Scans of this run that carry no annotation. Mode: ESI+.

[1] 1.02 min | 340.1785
[244.1267]=100 [147.0753]=25 [323.1467]=23 [266.1268]=20 [227.1037]=17 [249.0957]=9 [260.1081]=8 [130.0506]=8 [245.1168]=7 [110.0697]=7 [245.1364]=7 [305.1404]=7 [226.1165]=6 [299.1743]=6 [244.0757]=6 [288.1110]=5 [250.0947]=5 [148.0796]=5

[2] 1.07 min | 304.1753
[245.1289]=100 [188.0619]=30 [205.0943]=27 [185.1642]=26 [206.1034]=24 [173.0900]=22 [199.1752]=20 [159.1083]=18 [246.1335]=15 [146.0647]=14 [213.1606]=14 [187.1144]=13 [132.0926]=12 [215.1407]=11 [217.1279]=11 [203.1364]=10 [285.1707]=9 [296.1083]=9

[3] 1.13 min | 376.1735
[261.1191]=100 [188.0694]=77 [233.1226]=72 [245.0751]=66 [205.0945]=38 [217.0818]=37 [358.1594]=31 [132.1012]=27 [199.0722]=23 [189.0791]=16 [279.1245]=15 [234.1278]=14 [247.1295]=14 [181.0585]=13 [132.0716]=12 [148.0594]=11 [206.0765]=11 [262.1203]=11

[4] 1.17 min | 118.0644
[118.0643]=100 [78.5748]=4

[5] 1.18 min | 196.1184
[120.0779]=100 [121.0875]=22 [109.0972]=17 [85.0853]=16 [170.1435]=12 [98.0681]=11 [86.9879]=11 [167.0817]=10 [113.0601]=10 [147.1167]=10 [120.0019]=10 [141.1199]=9 [110.0646]=8 [121.0690]=8 [169.1324]=8 [121.0590]=7 [177.0953]=7

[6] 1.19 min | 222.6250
[173.1295]=100 [130.0469]=64 [84.0422]=55 [199.1125]=44 [116.0673]=41 [214.0996]=26 [201.1196]=26 [120.0710]=23 [185.1490]=22 [214.1158]=20 [185.1202]=18 [213.1604]=18 [213.0836]=17 [115.0856]=17 [176.1066]=17 [167.0888]=17 [147.0784]=16 [147.0512]=16

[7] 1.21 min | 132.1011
[132.0998]=100 [86.0863]=42 [87.0870]=17

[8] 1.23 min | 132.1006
[132.1023]=100 [86.0961]=51

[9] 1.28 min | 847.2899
[847.2797]=100 [474.1835]=29 [807.9965]=27 [244.1276]=26 [328.1181]=24 [282.1093]=16 [749.3153]=15 [749.2866]=15 [310.0989]=15 [276.1274]=12 [229.1557]=12 [345.1551]=11 [428.2627]=11 [230.1098]=10 [582.3353]=10 [603.2529]=9 [439.1421]=9 [165.0938]=9

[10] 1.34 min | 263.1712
[157.1337]=100 [244.1633]=93 [185.1274]=51 [245.0930]=33 [86.0948]=19 [147.1123]=17 [245.1645]=12 [129.0981]=10 [188.0683]=9 [158.1318]=8 [167.1122]=8 [132.0824]=8 [226.1528]=8 [87.1012]=8 [132.1039]=7 [195.1122]=7 [246.0881]=7 [130.0445]=7

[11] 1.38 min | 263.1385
[263.1376]=100 [157.1324]=40 [244.1656]=24 [185.1272]=17 [245.0874]=11 [187.1071]=7 [158.1373]=6 [188.0659]=6 [167.0815]=6 [226.1499]=6 [230.1519]=6 [186.1317]=5 [170.0596]=5 [168.0846]=4 [159.0909]=4 [158.0899]=4 [147.1106]=4 [203.0771]=4

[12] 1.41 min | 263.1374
[263.1382]=100 [244.1633]=26 [157.1320]=24 [185.1268]=21 [86.0919]=9 [188.0698]=6 [167.0790]=6 [261.0849]=5 [245.0898]=5 [159.0920]=4 [158.1357]=4 [168.0835]=4 [150.0565]=4 [226.1478]=3 [261.1407]=3 [227.1190]=3 [147.1178]=3 [130.0859]=3

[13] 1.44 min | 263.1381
[263.1367]=100 [157.1322]=58 [244.1623]=45 [185.1253]=27 [187.1074]=11 [86.0957]=11 [195.1107]=8 [226.1546]=7 [150.0565]=7 [129.1016]=6 [147.1085]=6 [158.1239]=6 [245.0931]=5 [261.1485]=5 [186.1322]=5 [196.0683]=5 [188.0662]=4 [120.0780]=4

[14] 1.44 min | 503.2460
[243.1116]=100 [503.2423]=99 [187.1045]=90 [244.1282]=46 [372.1507]=37 [244.0928]=33 [344.1742]=33 [501.2687]=31 [229.1146]=24 [132.0767]=21 [226.0788]=20 [500.2814]=20 [102.0544]=19 [245.1356]=18 [227.1003]=15 [486.2062]=15 [316.1558]=14 [487.2426]=13

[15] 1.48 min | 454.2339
[244.1277]=100 [229.1163]=40 [436.2278]=23 [229.1525]=18 [340.1804]=13 [183.1149]=9 [147.0774]=8 [323.1468]=7 [215.1430]=7 [249.0981]=6 [437.2226]=6 [266.1230]=6 [305.1339]=6 [227.1011]=6 [408.2341]=5 [245.1321]=5

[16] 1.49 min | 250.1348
[120.0786]=100 [219.1485]=68 [104.0540]=65 [235.1171]=57 [110.0736]=47 [156.0740]=42 [247.1396]=40 [105.0577]=25 [121.0818]=25 [209.1307]=25 [236.1269]=20 [168.1525]=19 [220.1188]=18 [187.0741]=17 [162.1005]=17 [214.0546]=16 [191.1187]=16 [179.1175]=16

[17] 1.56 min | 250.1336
[156.0762]=100 [120.0788]=91 [104.0506]=67 [219.1451]=54 [110.0745]=39 [247.1430]=35 [235.1157]=33 [234.1151]=32 [228.1264]=29 [195.1503]=28 [93.0682]=23 [178.0921]=23 [192.0643]=22 [139.0873]=21 [197.1267]=20 [200.1346]=19 [86.0919]=18 [104.0685]=18

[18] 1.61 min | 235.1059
[235.1040]=100 [207.1167]=23 [120.0778]=14 [162.0731]=10 [190.1268]=8 [144.0754]=7 [111.0434]=7 [218.1071]=7 [192.0687]=6 [160.0726]=6 [146.0639]=6 [224.1355]=5 [205.1366]=5 [145.0210]=4 [208.1552]=4 [129.0983]=3 [228.1564]=1 [190.0872]=1

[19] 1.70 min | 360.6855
[360.6852]=100 [227.1744]=93 [116.0704]=90 [110.0719]=78 [251.1461]=39 [244.1316]=37 [129.0999]=35 [227.1198]=33 [176.1159]=30 [199.1796]=29 [116.0494]=28 [229.1135]=26 [228.1119]=23 [234.1253]=23 [247.1058]=23 [86.0989]=22 [166.0533]=21 [242.1437]=21

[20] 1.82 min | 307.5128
[205.0910]=100 [86.0967]=96 [188.0672]=91 [129.0989]=75 [231.1261]=70 [102.0549]=64 [215.1340]=58 [110.0354]=56 [240.1309]=54 [120.0803]=51 [104.0467]=50 [260.1501]=47 [238.1537]=47 [244.1299]=44 [166.0801]=36 [252.1529]=34 [225.1571]=34 [150.0555]=33

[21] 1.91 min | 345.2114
[345.2108]=100 [175.1082]=53 [270.1756]=38 [129.1026]=30 [228.1333]=29 [227.1742]=27 [199.1786]=26 [110.0693]=26 [200.1371]=24 [232.1266]=23 [247.1236]=23 [86.0975]=23 [116.0734]=23 [272.1361]=22 [229.1171]=22 [171.1050]=22 [157.0965]=19 [185.0882]=19

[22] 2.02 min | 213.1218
[213.1222]=100 [185.1633]=30 [116.0735]=4 [99.0608]=4 [158.0937]=4 [105.0702]=3 [131.1046]=3 [195.0849]=3 [86.1060]=3 [168.0821]=3 [105.0610]=3

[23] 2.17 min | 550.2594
[550.2596]=100 [532.2451]=39 [227.1134]=29 [547.3052]=27 [234.1070]=25 [548.3012]=17 [110.0712]=16 [215.1382]=12 [201.1226]=12 [173.1275]=12 [443.1984]=11 [415.2065]=9 [533.2557]=8 [341.1785]=8 [347.1920]=7 [314.1715]=6 [401.2352]=6 [235.0775]=5

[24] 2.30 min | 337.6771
[244.1266]=100 [143.1162]=59 [171.1118]=46 [233.1275]=13 [227.0985]=10 [245.1302]=10 [147.0718]=8 [261.1227]=7 [268.1659]=7 [144.1218]=7 [130.0472]=6 [172.1184]=5

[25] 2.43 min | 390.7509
[244.1280]=100 [245.1342]=14 [341.2531]=13 [147.0782]=8 [211.1463]=7 [183.1466]=6 [213.1576]=6 [169.1310]=5 [129.1039]=5 [244.1642]=5 [84.0816]=5 [323.2420]=4

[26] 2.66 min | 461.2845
[229.1536]=100 [461.2837]=74 [251.1483]=48 [223.1517]=30 [110.0713]=22 [263.1363]=18 [230.1573]=17 [459.2601]=14 [183.1476]=9 [433.2914]=8 [197.1248]=8 [178.1333]=7 [360.1931]=7 [157.0969]=7 [252.1494]=7 [245.1265]=6 [205.0984]=6 [229.1102]=6

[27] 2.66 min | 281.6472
[229.1570]=100 [104.0554]=74 [86.0957]=67 [203.0980]=61 [185.0922]=59 [175.1090]=44 [246.1410]=43 [183.1492]=37 [236.1117]=27 [195.1208]=26 [118.0586]=21 [159.0095]=21 [141.0701]=20 [116.0671]=20 [178.1361]=20 [188.1066]=19 [253.1482]=19 [134.0266]=19

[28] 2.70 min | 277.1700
[212.1028]=100 [86.0962]=92 [183.1477]=69 [229.1525]=61 [195.0760]=43 [167.0826]=39 [211.1424]=31 [254.1682]=27 [264.1361]=21 [239.1348]=19 [132.1049]=19 [263.1401]=16 [87.0997]=15 [230.1573]=13 [168.0806]=12 [213.1488]=11 [220.1358]=11 [125.0753]=8

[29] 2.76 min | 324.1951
[116.0703]=100 [209.1016]=44 [322.1822]=36 [244.1288]=26 [210.1050]=12 [169.1339]=10 [110.0732]=10 [181.1096]=9 [213.1591]=9 [279.1454]=7 [86.0984]=7 [166.0600]=6 [117.0759]=6 [192.0712]=5 [185.1611]=5 [261.1331]=5 [276.1815]=4 [304.1792]=4

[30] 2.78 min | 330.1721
[245.1097]=100 [116.0705]=45 [217.1337]=39 [268.1643]=33 [143.1171]=30 [171.1122]=25 [130.0621]=23 [225.0977]=19 [214.1626]=19 [148.0576]=18 [240.1089]=17 [226.1133]=16 [185.1628]=15 [110.0705]=15 [296.1624]=15 [120.0813]=14 [169.0949]=13 [183.1446]=13

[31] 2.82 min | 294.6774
[263.1451]=100 [116.0697]=95 [235.1530]=41 [122.0742]=20 [163.0623]=11 [266.1312]=11 [264.1439]=10 [183.1463]=10 [87.0578]=9 [202.1320]=9 [228.1284]=9 [237.9204]=8 [211.1260]=7 [203.1397]=7 [173.1193]=7 [117.0727]=7 [261.1458]=6 [235.1040]=6

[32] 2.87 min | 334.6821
[201.1219]=100 [229.1536]=87 [212.1009]=41 [229.1172]=27 [202.1245]=23 [184.1048]=19 [230.1503]=18 [86.0985]=18 [167.0816]=15 [230.1219]=13 [201.0845]=12 [188.0692]=11 [189.1206]=11 [326.1728]=11 [141.1031]=10 [183.1427]=9 [233.1594]=8 [168.0733]=8

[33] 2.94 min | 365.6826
[244.1675]=100 [167.0809]=48 [116.0680]=46 [183.1488]=42 [289.1240]=40 [290.1319]=33 [217.1271]=26 [166.0793]=25 [217.1045]=25 [168.0957]=24 [199.1095]=24 [340.1330]=24 [244.1257]=23 [194.1164]=21 [200.1183]=20 [120.0662]=20 [116.0432]=20 [242.1875]=19

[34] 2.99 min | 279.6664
[120.0801]=100 [166.0845]=84 [171.1464]=61 [199.1431]=45 [169.1302]=22 [263.1311]=21 [197.1297]=16 [200.1477]=14 [182.1208]=13 [172.1493]=8 [167.1141]=8 [195.1112]=8 [234.1602]=7 [98.0606]=7 [197.1041]=6 [170.1361]=5 [172.1232]=5 [228.1399]=4

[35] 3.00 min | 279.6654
[120.0800]=100 [171.1479]=52 [166.0831]=51 [199.1409]=40 [197.1235]=26 [263.1407]=21 [182.1139]=18 [200.1421]=15 [167.0884]=10 [172.1486]=9 [183.1260]=9 [167.1162]=8 [278.1008]=8 [116.0572]=7 [121.0758]=7 [116.0733]=6 [165.8522]=6 [221.1321]=6

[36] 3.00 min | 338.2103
[116.0696]=100 [237.1336]=67 [110.0710]=22 [233.1407]=21 [166.0583]=18 [251.1449]=11 [212.1058]=9 [245.1226]=9 [220.1054]=8 [117.0725]=8 [239.1320]=8 [167.0625]=8 [220.0880]=8 [238.1385]=7 [244.1640]=7 [294.2000]=6 [174.1187]=6 [254.1522]=6

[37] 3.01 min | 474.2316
[474.2320]=100 [331.1755]=57 [229.1529]=25 [263.1377]=22 [215.1374]=16 [332.1771]=11 [377.1772]=9 [359.1711]=7 [218.0940]=7 [303.1805]=6 [360.1845]=6 [230.1588]=6 [201.1225]=5 [301.1653]=5 [244.1673]=4 [194.1124]=4 [341.2176]=4 [217.1335]=4

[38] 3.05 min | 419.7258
[230.1114]=100 [365.2164]=12 [217.1302]=12 [183.1471]=11 [213.0858]=10 [231.1159]=9 [245.1272]=9 [337.2213]=9 [252.1323]=7 [399.1999]=6

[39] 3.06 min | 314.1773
[217.1321]=100 [245.1263]=56 [218.1359]=21 [155.0808]=18 [302.1494]=13 [246.1172]=8 [229.1477]=8 [286.1749]=7 [257.1081]=6 [307.1729]=6 [166.1001]=6 [120.0801]=6 [252.1387]=6 [87.0976]=5 [312.1620]=5 [233.0856]=4 [173.0757]=4 [157.0889]=4

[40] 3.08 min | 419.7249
[230.1129]=100 [231.1159]=15 [245.1304]=13 [217.1293]=13 [213.0866]=13 [183.1449]=12 [365.2118]=11 [337.2202]=8 [133.0604]=7 [118.0849]=6 [252.1366]=6 [231.1567]=5 [366.2077]=5 [172.1149]=5 [155.0831]=5 [271.0878]=4 [257.1231]=4 [273.1766]=4

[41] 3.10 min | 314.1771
[227.2071]=100 [217.1352]=94 [245.1295]=86 [86.0984]=81 [120.0784]=71 [218.1412]=68 [246.1181]=62 [253.1225]=62 [245.0924]=59 [183.1020]=49 [185.1241]=49 [271.1891]=49 [234.0835]=47 [283.1642]=47 [219.1371]=46 [159.0858]=45 [166.0931]=45 [167.1179]=45

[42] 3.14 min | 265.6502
[155.0822]=100 [86.0944]=41 [127.0797]=39 [256.1390]=27 [264.1271]=24 [245.1274]=23 [132.1008]=22 [120.0792]=21 [86.0717]=19 [114.0926]=19 [217.1309]=17 [183.1549]=15 [168.0650]=14 [236.0354]=14 [115.0738]=14 [243.1559]=11 [261.1520]=9 [252.1286]=6

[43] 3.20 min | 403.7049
[245.1107]=100 [116.0706]=26 [120.0794]=25 [219.1463]=22 [247.1427]=22 [217.1334]=16 [318.1809]=12 [220.1490]=9 [316.1661]=9 [246.1121]=7 [227.0968]=6 [169.0957]=6 [215.1366]=6 [296.1616]=5 [248.1527]=5 [229.1447]=4 [271.1196]=4 [296.1282]=4

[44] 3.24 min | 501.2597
[230.1129]=100 [215.1369]=37 [116.0714]=28 [226.1161]=25 [229.1541]=25 [340.1594]=23 [173.1278]=21 [117.0749]=13 [231.1118]=12 [425.2487]=11 [183.1483]=11 [201.1225]=10 [211.1451]=10 [245.1331]=10 [198.1187]=9 [261.1248]=9 [453.2315]=9 [215.1008]=8

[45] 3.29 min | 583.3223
[229.1566]=100 [245.1087]=38 [230.1607]=25 [217.0798]=14 [116.0654]=14 [223.1539]=14 [264.1376]=13 [263.1449]=12 [86.0967]=12 [244.1298]=11 [440.2495]=11 [212.0762]=10 [580.3134]=10 [246.0923]=10 [441.2476]=10 [231.0940]=10 [231.1548]=10 [581.3056]=10

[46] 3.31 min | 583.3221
[230.1109]=100 [116.0690]=57 [229.1510]=42 [231.1002]=33 [245.1217]=31 [203.1042]=30 [183.1509]=26 [136.0728]=25 [213.0888]=17 [236.1406]=17 [257.1277]=17 [581.3395]=17 [117.0721]=16 [410.1982]=15 [337.2201]=15 [578.2961]=15 [268.1595]=15 [240.1673]=14

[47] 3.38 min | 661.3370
[661.3345]=100 [229.1539]=86 [360.1888]=71 [183.1467]=65 [245.1100]=55 [211.1420]=44 [361.1959]=36 [263.1335]=34 [659.3380]=34 [284.1233]=30 [217.1332]=29 [307.1767]=23 [252.1306]=17 [289.1688]=17 [229.1217]=17 [230.1095]=16 [169.0955]=16 [335.1591]=15

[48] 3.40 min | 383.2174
[116.0691]=100 [299.1468]=39 [255.1594]=29 [229.1503]=13 [117.0727]=13 [294.2013]=8 [185.1644]=7 [212.1442]=7 [230.1565]=7 [244.1252]=7 [251.1367]=7 [173.1304]=6 [248.1396]=6 [272.1552]=6 [300.1370]=5 [326.2018]=5 [282.1271]=5 [316.1560]=5

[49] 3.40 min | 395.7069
[229.1514]=100 [217.1303]=37 [247.1423]=32 [245.1258]=29 [237.1313]=29 [350.2191]=29 [376.1939]=27 [261.1230]=23 [183.1122]=18 [116.0720]=15 [279.1343]=14 [262.1363]=13 [230.1506]=12 [220.1047]=11 [179.0869]=11 [86.0992]=10 [318.1292]=9 [218.1376]=9

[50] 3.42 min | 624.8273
[116.0701]=100 [622.0255]=52 [229.1509]=51 [245.1156]=49 [217.0800]=46 [624.8342]=40 [171.0758]=29 [244.1301]=24 [344.1786]=24 [230.1172]=23 [215.1376]=23 [201.1229]=21 [623.0272]=20 [383.2243]=18 [344.1467]=16 [341.1719]=16 [326.2014]=15 [468.2330]=15

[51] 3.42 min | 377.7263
[229.1551]=100 [296.1975]=80 [197.1300]=74 [360.1891]=35 [171.1135]=28 [367.2648]=27 [264.1420]=26 [167.0858]=22 [171.0907]=22 [297.2147]=21 [263.1190]=20 [116.0740]=20 [376.1768]=18 [118.0865]=17 [173.1258]=17 [352.1839]=17 [248.1201]=16 [213.1174]=16

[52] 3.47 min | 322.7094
[116.0694]=100 [178.1339]=71 [319.2111]=49 [291.2148]=28 [289.2071]=19 [320.2091]=17 [206.1293]=15 [178.1115]=14 [234.0182]=12 [189.1016]=11 [191.0812]=11 [288.1324]=10 [162.0694]=10 [266.1471]=9 [274.1967]=9 [116.0315]=9 [162.0920]=9 [275.0158]=9

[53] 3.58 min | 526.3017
[526.3033]=100 [215.1394]=34 [229.1547]=29 [227.1535]=27 [171.0907]=23 [395.2231]=20 [413.2167]=20 [312.1708]=17 [116.0707]=15 [181.0964]=11 [263.1379]=11 [284.1638]=9 [313.1676]=9 [211.1384]=9 [282.1415]=8 [170.0779]=7 [235.1459]=7 [245.1219]=7

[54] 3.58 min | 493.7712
[116.0692]=100 [229.1504]=65 [263.1353]=41 [245.1260]=38 [337.2162]=35 [235.1460]=34 [365.2163]=32 [383.2255]=29 [136.0754]=27 [171.1483]=21 [286.1768]=20 [217.1326]=18 [236.1481]=18 [183.1494]=17 [399.2031]=16 [117.0718]=14 [480.2748]=13 [199.1406]=13

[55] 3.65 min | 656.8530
[244.1260]=100 [230.1131]=73 [245.1111]=58 [116.0694]=43 [532.2465]=36 [207.0797]=35 [229.1463]=35 [183.1470]=30 [383.2262]=25 [104.0534]=24 [337.2306]=22 [199.1082]=21 [195.1149]=21 [211.1401]=21 [227.1032]=21 [373.1374]=20 [199.1414]=20 [343.1702]=19

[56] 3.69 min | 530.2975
[229.1522]=100 [215.1382]=77 [530.2941]=63 [226.1129]=24 [244.1244]=21 [272.1597]=20 [325.1818]=19 [116.0712]=13 [245.1158]=12 [185.1648]=10 [213.1624]=10 [120.0833]=9 [197.1271]=9 [155.0795]=8 [205.0910]=8 [195.1131]=8 [223.1611]=8 [215.0955]=8

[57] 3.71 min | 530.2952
[229.1516]=100 [215.1367]=17 [230.1564]=13 [302.1499]=10 [528.3438]=10 [284.1317]=8 [150.0582]=7 [504.2856]=6 [348.2111]=6 [110.0751]=6 [116.0691]=6 [246.1010]=6 [383.2269]=6 [245.1084]=5 [265.1186]=5 [219.1319]=5 [279.1351]=5 [159.1082]=5

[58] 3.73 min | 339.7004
[116.0694]=100 [212.1170]=93 [325.2000]=46 [185.1054]=19 [223.0792]=17 [213.1200]=16 [195.0935]=11 [212.0752]=8 [116.0433]=8 [240.1190]=7 [326.2044]=7 [214.1285]=7 [197.1100]=6 [280.1847]=6 [229.1453]=6 [86.0992]=5 [158.0663]=4

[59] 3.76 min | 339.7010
[116.0696]=100 [212.1178]=72 [325.1993]=19 [197.1065]=16 [185.1104]=15 [213.1141]=15 [223.0947]=14 [212.0565]=10 [116.0433]=9 [226.1320]=9 [186.1035]=9 [166.1006]=9 [224.0741]=9 [282.1632]=9 [195.0939]=8 [236.0898]=7 [103.0531]=7 [238.1419]=7

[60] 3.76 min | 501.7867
[229.1524]=100 [217.1310]=15 [120.0803]=14 [383.2274]=12 [245.1263]=11 [376.2187]=11 [199.1504]=11 [86.1005]=10 [399.2122]=10 [230.1588]=9 [223.0923]=9 [356.2209]=9 [199.1079]=8 [197.1188]=8 [183.1494]=8 [213.1532]=8 [230.1007]=8 [185.1649]=8

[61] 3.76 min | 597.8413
[344.1776]=100 [229.1517]=99 [244.1276]=79 [360.1923]=47 [342.1827]=42 [245.1182]=38 [227.1028]=34 [455.2672]=32 [116.0681]=29 [269.1823]=20 [326.2000]=19 [230.1461]=19 [584.3197]=19 [345.1927]=17 [230.1121]=17 [215.1286]=16 [583.3290]=16 [343.1853]=15

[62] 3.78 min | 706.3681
[230.1130]=100 [337.2196]=19 [229.1502]=12 [411.2212]=11 [231.1171]=11 [365.2174]=10 [183.1454]=10 [574.2717]=9 [413.2769]=9 [296.1997]=9 [383.2168]=9 [314.2032]=7 [245.1240]=7 [244.1236]=6 [217.1301]=6 [576.3395]=5 [609.3380]=5 [412.2234]=5

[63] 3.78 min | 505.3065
[229.1527]=100 [120.0793]=69 [223.1103]=61 [245.1250]=47 [116.0652]=41 [213.1226]=39 [120.0625]=37 [217.1319]=29 [351.1964]=29 [227.1013]=28 [121.0801]=26 [199.1395]=26 [171.1457]=26 [196.1221]=24 [310.1755]=24 [244.1313]=24 [218.1209]=23 [169.1261]=23

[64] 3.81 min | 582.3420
[244.1278]=100 [229.1480]=21 [553.3305]=18 [211.1368]=15 [245.1317]=13 [147.0767]=12 [440.2488]=11 [116.0738]=11 [154.0889]=9 [231.1217]=9 [230.1093]=8 [246.1336]=8 [259.1157]=6 [120.0820]=6 [183.1412]=6 [298.1512]=6 [215.1376]=5 [118.0936]=5

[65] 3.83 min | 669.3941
[344.1836]=100 [229.1547]=63 [245.1138]=44 [341.1784]=44 [296.1940]=38 [244.1283]=37 [197.1300]=34 [116.0704]=32 [217.1233]=31 [667.3625]=28 [215.1324]=28 [229.1165]=24 [227.0971]=24 [395.2576]=22 [169.1357]=20 [183.1477]=20 [198.1301]=18 [226.1189]=18

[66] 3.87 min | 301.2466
[116.0696]=100 [149.0738]=91 [109.0745]=88 [186.1331]=86 [130.0668]=79 [167.0601]=64 [184.0037]=64 [85.0812]=45 [178.0522]=20

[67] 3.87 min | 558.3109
[264.1319]=100 [236.1389]=56 [215.1381]=46 [360.1866]=30 [219.1105]=28 [265.1326]=19 [361.1944]=16 [229.1565]=14 [199.1057]=13 [344.1791]=11 [245.1114]=11 [183.1525]=11 [163.0449]=9 [151.0475]=8 [415.2362]=8 [238.1183]=8 [211.1451]=7 [244.1152]=7

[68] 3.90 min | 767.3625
[245.1108]=100 [229.1504]=65 [767.3572]=62 [495.2617]=38 [473.2840]=34 [223.1442]=33 [764.4214]=33 [279.1353]=32 [440.2403]=32 [217.0810]=30 [309.1470]=30 [616.3483]=30 [280.1349]=29 [251.1348]=28 [342.1647]=28 [244.1248]=27 [230.1443]=26 [337.2243]=25

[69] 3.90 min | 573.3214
[229.1534]=100 [344.1760]=28 [227.1011]=17 [171.0727]=15 [116.0708]=15 [219.0747]=15 [230.1570]=14 [247.0675]=12 [199.1042]=11 [211.1445]=10 [245.1188]=10 [461.2663]=9 [279.1448]=9 [455.2500]=8 [244.1237]=8 [244.0998]=7 [327.1776]=7 [183.1390]=7

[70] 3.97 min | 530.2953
[229.1539]=100 [530.2881]=56 [326.2054]=23 [215.1346]=21 [127.0839]=18 [116.0727]=17 [404.2053]=16 [283.1022]=12 [363.1838]=12 [360.1893]=12 [274.1568]=11 [221.1317]=11 [251.1564]=11 [217.1447]=11 [244.1369]=11 [245.1696]=11 [193.0951]=10 [282.1422]=10

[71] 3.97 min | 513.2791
[245.1106]=100 [416.1753]=58 [229.1492]=45 [199.1424]=31 [319.1236]=27 [187.1049]=25 [227.1150]=21 [309.1807]=19 [185.1529]=19 [171.1490]=18 [226.1389]=17 [119.0723]=17 [338.1614]=17 [342.1814]=17 [425.1432]=16 [486.2633]=16 [479.2229]=15 [283.1116]=15

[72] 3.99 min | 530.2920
[229.1492]=100 [530.2983]=67 [116.0717]=37 [127.0859]=29 [255.1048]=21 [318.1768]=21 [326.2035]=19 [375.1303]=19 [209.1353]=18 [102.0517]=18 [120.0747]=17 [195.1174]=17 [381.1635]=17 [312.1819]=17 [380.1470]=17 [169.0934]=16 [263.1233]=16 [217.1306]=16

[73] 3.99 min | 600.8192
[229.1534]=100 [383.2286]=100 [411.2220]=91 [286.1758]=37 [230.1559]=27 [245.1255]=27 [574.2917]=23 [574.2625]=22 [233.1248]=21 [116.0714]=20 [399.2000]=20 [261.1246]=18 [385.2300]=16 [217.1335]=16 [413.2303]=16 [337.2231]=15 [229.1193]=14 [244.1262]=13

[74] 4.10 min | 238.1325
[238.1311]=100 [163.0705]=38 [105.0333]=12 [121.0786]=8 [164.0671]=5 [195.0981]=4 [117.0852]=4 [197.1185]=3 [139.0868]=3 [206.0799]=3 [220.1083]=3 [118.0555]=3

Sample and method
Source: Staphylococcus capitis
MS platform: maXis
Extract: methanol
Material: bacterial culture supernatant extract
Medium: Tryptic Soy Broth
Setting: healthy human skin isolate
Data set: Staphylococcus healthy skin isolates
